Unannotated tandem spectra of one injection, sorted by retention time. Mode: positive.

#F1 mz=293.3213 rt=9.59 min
<pre>
96.0764;14,
123.0411;15,
125.1113;15,
132.1588;12,
136.0763;6,
142.1238;16,
158.1191;17,
158.9636;48,
160.1319;100,
160.1876;5,
160.9113;6,
161.1335;15,
226.9543;42,
227.1148;13,
242.7219;16,
273.2165;47,
274.2349;20
</pre>

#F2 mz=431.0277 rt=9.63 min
<pre>
99.0104;7,
135.0059;9,
158.9608;7,
190.0008;8,
226.8658;8,
226.9508;100,
270.9723;7,
294.9347;13,
297.2404;8,
311.2969;8,
335.1472;7,
345.9724;9,
347.8922;8,
362.9178;15,
415.2414;9,
428.3058;8,
429.1777;9,
429.2898;7
</pre>

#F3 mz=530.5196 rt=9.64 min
<pre>
226.9490;100,
240.2664;36,
243.0411;47,
254.9817;37,
271.2802;31,
331.0000;40,
362.9290;47,
391.9422;36,
402.9863;32,
462.9455;32,
467.3831;37,
494.3733;37,
498.3055;38,
511.3242;33,
527.4362;52,
527.8064;32,
528.2667;32,
528.4083;41
</pre>

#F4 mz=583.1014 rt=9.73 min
<pre>
132.9932;47,
135.0018;97,
202.9953;51,
226.9501;83,
285.0732;60,
349.2161;63,
362.9319;51,
379.9312;48,
406.9802;66,
445.0013;48,
447.9033;100,
543.9253;53,
580.3586;86,
581.0423;57,
581.2281;52,
581.2715;68,
581.3322;64,
581.4277;52
</pre>

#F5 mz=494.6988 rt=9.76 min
<pre>
134.9994;100,
143.0865;60,
158.9635;52,
197.9801;56,
226.9511;48,
233.1192;53,
270.9797;51,
294.9297;51,
314.2012;54,
319.1657;51,
356.9858;79,
359.2527;53,
361.2090;60,
362.9215;79,
429.3319;54,
430.9043;52,
469.9219;63,
490.1367;54
</pre>

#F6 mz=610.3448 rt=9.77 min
<pre>
132.9860;21,
135.0000;19,
158.9621;19,
222.0902;39,
266.9981;48,
270.9767;59,
331.7178;20,
351.1107;19,
355.0703;100,
356.0675;37,
384.9618;21,
386.9597;21,
406.7426;19,
406.9461;20,
474.9369;25,
577.1625;24,
608.6342;21,
608.7286;21
</pre>

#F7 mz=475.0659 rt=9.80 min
<pre>
135.0017;54,
206.9092;16,
252.8770;19,
270.9776;100,
271.9730;20,
285.1032;22,
304.9722;22,
338.9639;38,
376.0507;22,
406.9492;20,
407.0120;22,
407.2007;22,
419.1852;17,
430.9798;17,
461.3812;19,
468.6501;18,
472.2539;37,
473.3449;44
</pre>

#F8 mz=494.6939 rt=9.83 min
<pre>
158.9635;30,
219.9748;22,
226.9523;100,
270.3145;20,
288.9322;36,
293.9871;26,
358.0082;35,
359.1952;21,
368.9948;32,
411.1484;35,
428.8871;31,
429.7447;26,
438.5259;36,
441.8114;28,
459.8172;33,
463.2842;23,
491.3080;43,
493.1666;41
</pre>

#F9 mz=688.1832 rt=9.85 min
<pre>
135.0036;40,
226.9510;100,
272.2136;44,
294.9349;35,
301.2161;44,
409.1534;30,
419.9099;35,
430.9126;35,
466.0119;35,
550.0571;35,
619.5262;38,
634.8868;37,
643.5575;30,
654.4642;33,
682.4261;38,
685.4293;40,
686.1010;46,
686.4411;37
</pre>

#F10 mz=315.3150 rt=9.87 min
<pre>
107.8957;64,
137.9843;64,
143.0555;66,
171.8416;75,
187.1241;64,
237.1528;100,
239.9804;91,
249.1506;91,
250.9032;64,
266.2508;59,
281.0089;84,
295.1420;52,
299.1552;64,
304.0554;68,
312.7459;63,
313.2103;64,
313.2670;77,
313.3656;50
</pre>

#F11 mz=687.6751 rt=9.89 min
<pre>
112.0587;53,
231.1967;54,
251.1902;54,
255.2749;78,
301.7253;77,
330.2340;53,
359.2639;65,
388.2744;69,
551.2120;57,
552.3759;61,
608.4092;64,
646.4399;76,
654.4573;61,
654.9623;61,
684.4408;100,
684.9776;67,
685.4297;82,
685.5408;63
</pre>

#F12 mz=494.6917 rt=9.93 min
<pre>
134.9992;25,
158.9644;40,
226.9510;70,
245.1557;26,
258.0354;33,
270.3136;24,
270.9736;28,
355.9560;25,
362.9214;100,
383.2074;23,
406.9555;27,
409.1534;26,
430.9228;22,
453.2067;30,
453.2533;25,
473.3223;34,
487.7118;24,
491.8072;23
</pre>

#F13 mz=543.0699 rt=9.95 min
<pre>
100.0846;22,
135.0022;50,
136.0021;19,
197.9714;24,
226.9519;18,
231.0967;19,
268.9722;21,
270.9736;100,
272.9712;21,
279.8722;22,
337.1068;20,
406.9392;25,
449.2881;18,
474.9333;19,
499.8933;28,
512.2885;22,
540.8453;41,
541.3337;18
</pre>

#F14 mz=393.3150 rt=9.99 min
<pre>
120.0053;60,
207.1666;87,
252.0009;43,
259.9085;62,
281.1753;24,
304.0412;81,
321.3516;100,
321.3979;53,
327.2210;56,
389.0880;53,
391.1396;71
</pre>

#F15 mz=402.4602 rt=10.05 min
<pre>
114.8908;29,
134.9371;53,
147.0918;44,
232.8947;42,
260.0762;34,
283.2634;100,
284.2677;70,
287.9735;39,
299.2005;39,
311.2918;65,
311.3265;39,
337.1664;31,
346.8295;39,
351.7234;45,
399.2973;31,
400.2048;40,
400.3202;27,
400.3734;65
</pre>

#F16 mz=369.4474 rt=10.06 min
<pre>
111.0439;60,
112.8735;60,
147.1176;69,
149.1291;55,
161.1283;100,
161.1347;69,
168.9561;50,
169.1295;65,
216.1763;56,
219.8636;56,
229.1915;93,
244.2102;58,
248.2436;63,
257.2345;64,
269.2693;63,
299.2007;71,
367.2402;51,
367.2800;71
</pre>

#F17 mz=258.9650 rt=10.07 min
<pre>
119.9447;100,
169.0389;91,
257.1081;67,
257.1643;79
</pre>

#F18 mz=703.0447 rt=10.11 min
<pre>
158.9640;14,
171.1070;21,
217.9967;16,
226.9503;100,
294.9334;26,
340.8409;16,
361.8638;17,
362.9297;16,
430.9121;51,
566.8891;67,
567.8992;29,
634.8838;16,
669.5106;16,
699.0156;32,
699.5297;40,
699.9832;18,
700.0262;27,
701.4208;18
</pre>

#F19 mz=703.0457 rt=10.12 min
<pre>
158.9625;82,
200.1222;41,
226.9529;64,
294.9364;74,
430.4639;47,
430.9156;100,
552.3575;49,
567.4525;38,
634.8964;38,
683.4321;50,
698.8431;38,
698.9693;44,
699.4875;97,
699.5427;79,
699.9983;40,
700.0377;41,
700.4958;44,
700.8592;49
</pre>

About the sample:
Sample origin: Homo sapiens
MS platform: maXis
Extract: ethanol-water (1:1)
Method: electrospray ionization (positive), C18 reverse phase, maXis Impact
Clinical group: healthy
Material: skin swab
Dataset: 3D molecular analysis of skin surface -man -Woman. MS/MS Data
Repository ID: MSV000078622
